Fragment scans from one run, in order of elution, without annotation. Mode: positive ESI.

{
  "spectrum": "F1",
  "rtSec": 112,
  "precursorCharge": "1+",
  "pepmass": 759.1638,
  "mass": [417.0475, 441.0920, 261.0280, 321.0500, 381.0675, 399.0819, 291.0388, 279.0390, 351.0602, 93.8949, 333.0517, 644.8323, 656.3203, 355.6865, 130.1077],
  "intensity": [100, 72, 53, 39, 29, 23, 18, 15, 9, 7, 7, 7, 7, 7, 6]
}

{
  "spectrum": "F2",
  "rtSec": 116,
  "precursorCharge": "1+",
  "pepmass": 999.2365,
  "mass": [259.0602, 421.0924, 999.2368, 379.0801, 557.1076, 299.0560, 677.1280, 393.0971, 539.0959, 271.0606, 525.0833, 709.1559, 403.0816, 421.0356, 746.3615, 515.0992, 258.0508, 395.0770, 409.0930, 407.0750, 283.0610, 301.0711, 512.2336, 847.1857, 148.0633, 571.1294, 693.9398, 440.8757],
  "intensity": [100, 85, 27, 18, 15, 13, 8, 7, 7, 7, 6, 5, 5, 4, 4, 4, 4, 3, 3, 3, 3, 3, 3, 3, 2, 2, 2, 2]
}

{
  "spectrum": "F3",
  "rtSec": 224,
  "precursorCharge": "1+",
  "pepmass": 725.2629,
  "mass": [725.2612, 515.1904, 366.1297, 389.0228, 133.1138],
  "intensity": [100, 25, 8, 6, 6]
}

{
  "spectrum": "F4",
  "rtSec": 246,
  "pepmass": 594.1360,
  "mass": [546.1191, 303.0503, 304.0532, 402.0763, 398.0674, 442.0867, 396.0498, 203.0527, 384.0663, 354.0561, 441.0827, 296.0339, 454.0854, 444.0851, 163.0751, 384.1511, 386.0815, 382.0346, 456.0872, 254.0232, 235.0902, 546.2027, 207.1019, 234.0866, 123.0440, 262.9994, 414.0821, 131.0494],
  "intensity": [100, 66, 63, 35, 35, 30, 14, 14, 14, 12, 11, 10, 10, 10, 10, 9, 9, 9, 9, 7, 7, 6, 6, 6, 6, 6, 6, 5]
}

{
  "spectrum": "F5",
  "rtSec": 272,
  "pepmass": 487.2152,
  "mass": [487.2144, 325.0319, 185.0422, 324.0235, 325.1097],
  "intensity": [100, 15, 12, 3, 1]
}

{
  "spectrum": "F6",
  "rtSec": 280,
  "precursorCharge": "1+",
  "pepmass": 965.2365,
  "mass": [303.0503, 147.0441, 163.0388, 849.4819, 738.5977, 478.7990, 334.0655, 127.0399, 169.1024, 129.1300, 909.6725, 343.1982, 327.1838],
  "intensity": [100, 44, 31, 4, 4, 4, 4, 3, 3, 3, 3, 3, 3]
}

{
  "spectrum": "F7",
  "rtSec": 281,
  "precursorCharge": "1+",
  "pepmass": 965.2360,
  "mass": [303.0499, 147.0443, 163.0389, 273.0604, 108.8587, 203.9952, 277.3385],
  "intensity": [100, 43, 27, 4, 3, 3, 3]
}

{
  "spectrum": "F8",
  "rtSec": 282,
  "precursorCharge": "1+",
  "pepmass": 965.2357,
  "mass": [303.0502, 147.0442, 163.0395, 333.8880, 746.4688, 303.0855, 291.0878, 945.6752, 127.0397, 709.7476, 157.0497, 333.8531, 580.0853, 243.0491, 92.1144, 218.1529, 95.8895, 307.3111, 185.9502, 69.9474],
  "intensity": [100, 45, 26, 10, 6, 5, 5, 4, 4, 4, 4, 4, 3, 3, 3, 3, 3, 3, 3, 2]
}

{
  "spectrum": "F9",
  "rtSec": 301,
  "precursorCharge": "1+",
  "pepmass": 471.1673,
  "mass": [239.0730, 309.1147, 257.0834, 401.1227, 333.9285, 471.1655, 291.1047, 333.8894, 351.1266, 223.0416, 221.0622, 343.0781, 82.9204, 271.1653, 209.1362, 333.9916, 140.8620, 133.0400, 82.8861],
  "intensity": [100, 89, 71, 14, 13, 12, 8, 6, 5, 4, 4, 4, 4, 4, 4, 4, 4, 3, 3]
}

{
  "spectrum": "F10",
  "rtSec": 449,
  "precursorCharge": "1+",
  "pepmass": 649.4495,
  "mass": [223.1302, 177.0885, 253.1409, 207.0991, 193.1198, 269.1728, 299.1824, 253.1673, 131.1071, 369.2245, 59.0499, 283.1477, 333.9061, 333.9386, 424.7521, 339.2130],
  "intensity": [100, 75, 58, 43, 28, 9, 7, 4, 3, 3, 3, 3, 3, 3, 2, 2]
}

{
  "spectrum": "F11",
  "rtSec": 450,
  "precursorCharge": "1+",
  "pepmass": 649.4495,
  "mass": [223.1303, 177.0884, 253.1407, 207.0990, 193.1197, 299.1821, 369.2241, 269.1722, 283.1523, 131.1068, 59.0499, 297.1652, 339.2126, 293.1706],
  "intensity": [100, 95, 65, 56, 39, 6, 6, 6, 4, 4, 4, 4, 3, 2]
}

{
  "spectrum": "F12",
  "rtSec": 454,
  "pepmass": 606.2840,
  "mass": [606.2839, 547.2711, 459.2176, 519.2385, 574.2571, 546.2607, 591.2588, 505.2598, 531.2393, 563.2593, 336.2631, 327.2896, 578.2877, 261.2207, 335.2561, 333.9034, 550.7106, 262.2225],
  "intensity": [100, 14, 11, 8, 6, 5, 3, 2, 1, 1, 1, 1, 1, 1, 1, 1, 1, 1]
}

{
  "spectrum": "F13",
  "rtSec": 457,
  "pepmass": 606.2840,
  "mass": [606.2837, 547.2707, 459.2178, 519.2385, 574.2574, 546.2609, 591.2606, 505.2654, 531.2415, 578.2859, 460.2251, 327.2892, 563.2676, 328.2924, 336.2627],
  "intensity": [100, 13, 10, 8, 6, 6, 3, 1, 1, 1, 1, 1, 1, 1, 1]
}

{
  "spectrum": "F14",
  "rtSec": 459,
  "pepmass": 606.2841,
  "mass": [606.2838, 547.2704, 459.2180, 519.2387, 546.2609, 574.2572, 591.2601, 505.2614, 578.2905, 460.2261, 531.2397, 563.2675],
  "intensity": [100, 14, 10, 8, 7, 6, 2, 2, 1, 1, 1, 1]
}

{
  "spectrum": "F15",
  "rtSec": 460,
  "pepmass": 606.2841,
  "mass": [606.2840, 547.2708, 459.2183, 519.2386, 546.2607, 574.2571, 591.2597, 505.2611, 531.2407, 460.2229, 578.2980, 177.0883, 563.2655, 223.1301, 207.0989],
  "intensity": [100, 15, 11, 8, 8, 7, 3, 2, 1, 1, 1, 1, 1, 1, 1]
}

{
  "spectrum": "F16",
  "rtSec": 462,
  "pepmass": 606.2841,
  "mass": [606.2839, 547.2705, 459.2180, 546.2607, 519.2381, 574.2569, 177.0886, 223.1303, 207.0989, 253.1410, 591.2615, 505.2610, 254.1438, 224.1335, 178.0930, 193.1197, 372.2439, 208.1033, 295.1890, 371.2411, 531.2390, 460.2266, 296.1905, 563.2650, 325.1984, 578.2910],
  "intensity": [100, 13, 11, 7, 7, 6, 5, 4, 3, 3, 2, 2, 2, 2, 2, 1, 1, 1, 1, 1, 1, 1, 1, 1, 1, 1]
}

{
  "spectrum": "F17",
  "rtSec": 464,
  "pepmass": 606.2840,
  "mass": [606.2838, 547.2707, 459.2178, 177.0884, 546.2605, 519.2382, 574.2565, 223.1303, 207.0990, 253.1407, 224.1335, 178.0923, 591.2603, 193.1200, 208.1021, 254.1438, 295.1883, 505.2647, 531.2391, 372.2430, 296.1907, 325.1980, 194.1230, 371.2408, 460.2254, 326.2032, 563.2672, 269.1717],
  "intensity": [100, 14, 11, 9, 8, 7, 7, 5, 5, 4, 3, 3, 3, 2, 2, 2, 2, 2, 1, 1, 1, 1, 1, 1, 1, 1, 1, 1]
}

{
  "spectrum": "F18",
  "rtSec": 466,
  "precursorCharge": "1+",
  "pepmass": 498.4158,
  "mass": [171.0140, 239.1130, 475.4000, 391.3059, 155.0191, 153.0034, 223.1181, 221.1025, 194.0304, 457.3877, 407.3000, 137.0085, 262.1289],
  "intensity": [100, 37, 32, 20, 19, 19, 16, 6, 5, 3, 2, 2, 2]
}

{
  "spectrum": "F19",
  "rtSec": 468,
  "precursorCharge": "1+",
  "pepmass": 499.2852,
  "mass": [171.0140, 499.2850, 476.4023, 172.0138, 239.1130, 392.3083, 240.1143, 153.0034, 155.0191, 223.1180, 224.1190, 154.0032, 156.0182, 391.3066, 221.1017, 194.0301, 222.1027, 408.3056, 458.3919, 137.0090, 475.4006, 415.3253],
  "intensity": [100, 55, 42, 38, 27, 24, 22, 19, 19, 11, 9, 6, 5, 5, 5, 4, 4, 4, 3, 2, 2, 2]
}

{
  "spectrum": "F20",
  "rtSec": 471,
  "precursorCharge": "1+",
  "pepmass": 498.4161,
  "mass": [171.0140, 239.1130, 475.3999, 391.3059, 155.0191, 153.0034, 223.1181, 221.1024, 194.0302, 407.3004, 457.3896, 137.0085, 262.1290],
  "intensity": [100, 36, 33, 21, 19, 18, 14, 7, 4, 3, 3, 3, 2]
}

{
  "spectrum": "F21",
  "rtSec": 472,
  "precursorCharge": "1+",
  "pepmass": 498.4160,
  "mass": [171.0140, 239.1130, 475.4001, 155.0191, 391.3060, 153.0034, 223.1182, 221.1025, 194.0301, 407.3012, 457.3894, 137.0084, 262.1291],
  "intensity": [100, 36, 35, 20, 20, 18, 15, 7, 5, 3, 3, 3, 2]
}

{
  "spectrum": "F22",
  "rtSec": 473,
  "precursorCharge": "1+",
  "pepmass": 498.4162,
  "mass": [171.0141, 239.1131, 475.4002, 391.3059, 155.0191, 153.0035, 223.1182, 221.1024, 194.0303, 137.0085, 407.3015, 457.3889, 262.1295],
  "intensity": [100, 35, 33, 20, 19, 17, 15, 7, 5, 3, 2, 2, 2]
}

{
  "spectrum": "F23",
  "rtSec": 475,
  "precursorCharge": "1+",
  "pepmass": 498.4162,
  "mass": [171.0140, 239.1130, 475.4000, 391.3058, 155.0191, 153.0035, 223.1181, 221.1025, 194.0302, 137.0085, 407.3006, 457.3875],
  "intensity": [100, 35, 32, 20, 18, 17, 15, 6, 5, 3, 2, 2]
}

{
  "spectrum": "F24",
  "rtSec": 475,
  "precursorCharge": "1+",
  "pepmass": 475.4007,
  "mass": [171.0140, 475.4016, 239.1130, 391.3068, 223.1180, 177.0883, 207.0989, 155.0186, 153.0035, 139.0388, 221.1019, 253.1405, 194.0298, 281.1352, 434.3025, 295.1481, 237.2046, 81.0705, 230.0398, 174.0076, 95.1111],
  "intensity": [100, 58, 42, 21, 17, 17, 17, 16, 16, 9, 8, 6, 5, 4, 3, 3, 3, 2, 2, 2, 2]
}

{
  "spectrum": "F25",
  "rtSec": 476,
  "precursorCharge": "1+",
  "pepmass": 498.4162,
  "mass": [171.0141, 239.1130, 475.4000, 391.3060, 155.0191, 153.0035, 223.1181, 221.1025, 194.0300, 137.0084, 407.3011, 457.3880],
  "intensity": [100, 35, 32, 20, 18, 17, 14, 7, 5, 3, 2, 2]
}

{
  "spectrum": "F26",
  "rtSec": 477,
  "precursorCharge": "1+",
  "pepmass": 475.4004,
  "mass": [171.0142, 475.4001, 239.1133, 391.3048, 223.1179, 155.0193, 153.0034, 194.0303, 139.0391, 457.3890, 221.1031, 262.1299, 93.0340, 137.0089, 177.0874, 302.0096, 107.0857, 401.2946, 426.1432, 173.1509, 452.8914, 207.0990, 178.0347, 95.0863, 179.0826, 61.8992],
  "intensity": [100, 62, 50, 24, 20, 20, 16, 9, 7, 5, 5, 4, 3, 3, 3, 3, 3, 3, 2, 2, 2, 2, 2, 2, 2, 2]
}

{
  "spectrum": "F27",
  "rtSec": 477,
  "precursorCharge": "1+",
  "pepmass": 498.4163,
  "mass": [171.0141, 239.1131, 475.4002, 391.3059, 155.0191, 153.0035, 223.1182, 221.1026, 194.0301, 407.3018, 137.0086, 457.3895],
  "intensity": [100, 35, 31, 20, 18, 17, 14, 7, 5, 3, 3, 2]
}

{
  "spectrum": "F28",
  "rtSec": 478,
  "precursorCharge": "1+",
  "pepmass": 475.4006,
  "mass": [171.0141, 475.4015, 239.1132, 391.3058, 223.1180, 155.0195, 153.0030, 221.1020, 194.0299, 246.1361, 434.2936, 257.9362, 139.0392, 389.2971, 407.2991, 253.1418, 262.1246, 165.2020, 79.0415, 188.8618, 83.0858, 109.1015, 55.0189, 94.9502],
  "intensity": [100, 51, 37, 21, 16, 15, 15, 6, 6, 3, 3, 3, 3, 3, 3, 3, 3, 3, 3, 3, 2, 2, 2, 2]
}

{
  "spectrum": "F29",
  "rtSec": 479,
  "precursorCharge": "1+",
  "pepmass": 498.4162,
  "mass": [171.0141, 239.1131, 475.4001, 391.3060, 153.0035, 155.0192, 223.1181, 221.1026, 194.0301, 137.0086, 407.3009, 457.3891, 262.1289],
  "intensity": [100, 37, 36, 21, 18, 18, 16, 7, 5, 3, 3, 3, 2]
}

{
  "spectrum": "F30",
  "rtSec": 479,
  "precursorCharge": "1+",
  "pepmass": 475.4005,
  "mass": [171.0140, 475.4016, 239.1128, 391.3059, 155.0189, 223.1189, 153.0038, 221.1029, 194.0300, 95.0861, 333.8229, 139.0397, 366.2743, 82.9261, 310.8659, 285.7592, 269.2312, 136.0587, 138.0316, 283.1514, 159.8690, 125.9358, 327.1382, 56.9005],
  "intensity": [100, 49, 43, 26, 18, 16, 16, 9, 5, 4, 3, 3, 3, 3, 3, 3, 3, 3, 3, 3, 2, 2, 2, 2]
}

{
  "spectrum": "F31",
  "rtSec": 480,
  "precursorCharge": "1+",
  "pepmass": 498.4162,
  "mass": [171.0140, 239.1130, 475.4000, 391.3058, 153.0034, 155.0191, 223.1181, 221.1024, 194.0300, 137.0085, 407.3010, 457.3885, 262.1288],
  "intensity": [100, 36, 31, 21, 19, 18, 14, 7, 5, 3, 3, 3, 2]
}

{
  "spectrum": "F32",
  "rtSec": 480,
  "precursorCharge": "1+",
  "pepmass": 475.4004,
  "mass": [171.0140, 475.4016, 239.1132, 391.3051, 155.0190, 153.0032, 223.1178, 221.1028, 194.0299, 459.3242, 53.9798],
  "intensity": [100, 51, 40, 22, 22, 18, 17, 6, 6, 3, 2]
}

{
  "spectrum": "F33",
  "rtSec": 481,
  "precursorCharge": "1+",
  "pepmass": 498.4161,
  "mass": [171.0141, 239.1130, 475.4001, 391.3058, 155.0191, 153.0035, 223.1181, 221.1024, 194.0302, 137.0084, 407.3016, 262.1290],
  "intensity": [100, 36, 33, 20, 19, 17, 15, 6, 5, 3, 2, 2]
}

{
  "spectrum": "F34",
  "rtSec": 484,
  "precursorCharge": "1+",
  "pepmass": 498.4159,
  "mass": [171.0140, 239.1130, 475.4000, 391.3059, 153.0035, 155.0191, 223.1181, 221.1024, 194.0300, 137.0084, 407.3012, 457.3894],
  "intensity": [100, 35, 34, 20, 18, 18, 14, 7, 5, 3, 3, 2]
}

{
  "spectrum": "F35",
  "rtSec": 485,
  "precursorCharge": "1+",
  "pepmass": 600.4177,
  "mass": [255.1744, 157.1012, 145.1013, 171.1170, 159.1168, 121.1015, 119.0857, 107.0859, 221.1538, 133.1012, 197.1328, 185.1324, 173.1326, 209.1326, 93.0703, 183.1171, 109.1014, 123.0807, 199.1486, 233.1539, 203.1431, 167.1069, 195.1169, 147.1170, 143.0856, 131.0856, 105.0704, 175.1119],
  "intensity": [100, 96, 95, 83, 83, 82, 81, 80, 79, 67, 65, 65, 55, 54, 53, 51, 49, 49, 48, 47, 46, 44, 42, 42, 41, 39, 39, 38]
}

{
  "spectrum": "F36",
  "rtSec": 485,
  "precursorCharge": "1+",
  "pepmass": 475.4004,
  "mass": [171.0141, 475.4005, 239.1123, 391.3059, 223.1184, 153.0040, 155.0190, 221.1033, 163.0731, 194.0297, 457.3875, 434.3036, 137.0084, 407.3025, 246.1339, 81.0705, 262.1289, 209.1146, 200.0793, 236.0183, 177.0875],
  "intensity": [100, 59, 42, 20, 19, 17, 16, 6, 5, 4, 4, 4, 3, 3, 3, 3, 3, 3, 2, 2, 2]
}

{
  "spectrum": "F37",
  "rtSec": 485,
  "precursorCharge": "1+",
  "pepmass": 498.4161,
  "mass": [171.0140, 239.1130, 475.4000, 391.3059, 153.0035, 155.0191, 223.1181, 221.1024, 194.0302, 407.3005, 457.3898, 137.0085, 262.1291],
  "intensity": [100, 37, 32, 20, 18, 18, 15, 7, 5, 3, 3, 2, 2]
}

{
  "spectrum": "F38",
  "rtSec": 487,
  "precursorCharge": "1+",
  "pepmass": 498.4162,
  "mass": [171.0140, 239.1130, 475.3999, 391.3059, 155.0191, 153.0035, 223.1181, 221.1024, 194.0301, 137.0084, 407.3015, 457.3891, 262.1290],
  "intensity": [100, 37, 32, 21, 18, 18, 15, 7, 5, 3, 3, 3, 2]
}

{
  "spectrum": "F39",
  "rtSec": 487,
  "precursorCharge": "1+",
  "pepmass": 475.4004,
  "mass": [171.0141, 475.4019, 239.1131, 391.3058, 155.0192, 223.1175, 153.0036, 135.0809, 191.1070, 221.1022, 407.3020, 137.0089, 194.0294, 434.2993, 177.0885, 67.0554],
  "intensity": [100, 57, 47, 24, 19, 17, 14, 7, 5, 5, 4, 4, 3, 3, 3, 2]
}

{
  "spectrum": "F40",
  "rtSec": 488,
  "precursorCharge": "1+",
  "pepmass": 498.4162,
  "mass": [171.0141, 239.1130, 475.4000, 391.3059, 155.0191, 153.0035, 223.1182, 221.1024, 194.0302, 407.3009, 137.0086, 457.3898, 262.1297],
  "intensity": [100, 37, 34, 22, 18, 18, 16, 8, 5, 3, 3, 3, 2]
}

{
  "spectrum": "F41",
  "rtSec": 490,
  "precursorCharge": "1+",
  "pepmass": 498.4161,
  "mass": [171.0140, 239.1130, 475.3999, 391.3059, 155.0191, 153.0035, 223.1181, 221.1025, 194.0302, 137.0084, 407.3014, 262.1290, 457.3889],
  "intensity": [100, 37, 35, 22, 19, 17, 15, 7, 5, 3, 3, 3, 3]
}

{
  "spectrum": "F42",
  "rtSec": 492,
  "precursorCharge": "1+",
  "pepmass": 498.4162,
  "mass": [171.0140, 239.1130, 475.4000, 391.3058, 155.0191, 153.0035, 223.1181, 221.1025, 194.0300, 457.3894, 407.3010, 137.0085, 262.1291],
  "intensity": [100, 37, 33, 22, 18, 17, 14, 8, 5, 3, 3, 3, 2]
}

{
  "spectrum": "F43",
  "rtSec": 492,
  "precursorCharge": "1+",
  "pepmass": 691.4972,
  "mass": [177.0885, 223.1304, 193.1199, 207.0991, 253.1409, 295.1879, 269.1724, 265.1769, 131.1065, 239.1609, 341.2294, 59.0500, 311.2195, 179.1042, 325.1999, 267.1567, 411.2715],
  "intensity": [100, 82, 68, 28, 25, 19, 11, 5, 4, 3, 3, 3, 3, 2, 2, 2, 2]
}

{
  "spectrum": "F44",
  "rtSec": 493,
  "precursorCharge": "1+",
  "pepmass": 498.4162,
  "mass": [171.0140, 239.1130, 475.4000, 391.3059, 155.0191, 153.0034, 223.1181, 221.1025, 194.0301, 407.3003, 137.0085, 457.3882, 262.1298],
  "intensity": [100, 35, 33, 21, 19, 18, 14, 7, 5, 3, 3, 2, 2]
}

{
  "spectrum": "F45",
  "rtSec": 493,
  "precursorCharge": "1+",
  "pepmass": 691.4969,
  "mass": [177.0884, 223.1303, 193.1198, 207.0992, 253.1407, 295.1880, 269.1724, 265.1774, 131.1067, 239.1612, 341.2300, 311.2198, 59.0501, 411.2717, 251.1254, 325.1988, 267.1565, 369.2252, 351.2141],
  "intensity": [100, 82, 68, 29, 23, 23, 12, 6, 5, 4, 4, 3, 3, 3, 3, 2, 2, 2, 2]
}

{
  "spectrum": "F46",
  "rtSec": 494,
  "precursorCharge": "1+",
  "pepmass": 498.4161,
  "mass": [171.0141, 239.1131, 475.4001, 153.0035, 391.3059, 155.0191, 223.1182, 221.1025, 194.0301, 137.0085, 407.3012, 457.3890],
  "intensity": [100, 35, 32, 20, 20, 19, 14, 7, 5, 3, 2, 2]
}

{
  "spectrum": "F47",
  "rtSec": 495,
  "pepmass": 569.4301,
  "mass": [509.3061, 423.2328, 339.2642, 145.1013, 477.3692, 119.0860, 338.2605, 133.1016, 541.3313, 171.1169],
  "intensity": [100, 36, 4, 4, 4, 4, 3, 3, 2, 2]
}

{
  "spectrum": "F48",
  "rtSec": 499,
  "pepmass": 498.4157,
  "mass": [171.0140, 475.3999, 239.1130, 391.3059, 223.1181, 153.0034, 155.0191, 221.1024, 457.3882, 194.0302, 407.3009, 262.1286, 137.0086, 246.1340, 389.2897],
  "intensity": [100, 71, 48, 33, 20, 19, 17, 8, 5, 5, 4, 3, 3, 2, 2]
}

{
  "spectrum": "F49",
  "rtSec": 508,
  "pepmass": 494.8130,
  "mass": [381.8004, 489.8056, 426.7982, 363.7897, 471.7940, 408.7884, 336.8029, 356.1486, 318.7917, 404.8171, 349.1691, 397.7954, 415.8055, 280.8690, 333.8801, 331.1568, 333.9143, 285.8166, 407.8175, 453.7827, 449.7296, 359.8166, 143.9394, 249.7302, 267.1529, 88.0072, 82.9300],
  "intensity": [100, 81, 80, 49, 48, 36, 30, 22, 20, 17, 17, 15, 14, 13, 12, 10, 8, 8, 8, 8, 7, 7, 6, 6, 6, 6, 5]
}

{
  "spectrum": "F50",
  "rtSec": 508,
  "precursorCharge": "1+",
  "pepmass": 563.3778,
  "mass": [207.0991, 177.0885, 253.1409, 223.1304, 329.1934, 283.1518, 193.1195, 471.1606, 299.1835, 369.2244, 522.2253, 131.1068, 251.1257, 59.0500, 301.1617, 466.1956],
  "intensity": [100, 97, 75, 52, 28, 25, 13, 10, 7, 5, 5, 3, 3, 3, 2, 2]
}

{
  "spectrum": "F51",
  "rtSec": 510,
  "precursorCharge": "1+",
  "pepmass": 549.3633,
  "mass": [207.0991, 177.0887, 253.1412, 223.1308, 163.0729, 239.1255, 269.1357, 333.8913, 333.8482, 193.1210, 369.2256, 436.1394, 421.2167, 367.4385, 131.1073, 134.8515],
  "intensity": [100, 83, 78, 44, 31, 19, 19, 18, 17, 10, 8, 7, 7, 7, 7, 6]
}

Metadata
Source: Geranium maculatum
Mass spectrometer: Orbitrap Fusion
Study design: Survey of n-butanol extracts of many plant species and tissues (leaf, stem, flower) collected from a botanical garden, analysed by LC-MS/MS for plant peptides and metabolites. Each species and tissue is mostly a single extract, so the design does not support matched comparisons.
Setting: botanical garden, adult live plants
Material: stem
Data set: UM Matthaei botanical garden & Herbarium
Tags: Plant peptides
MassIVE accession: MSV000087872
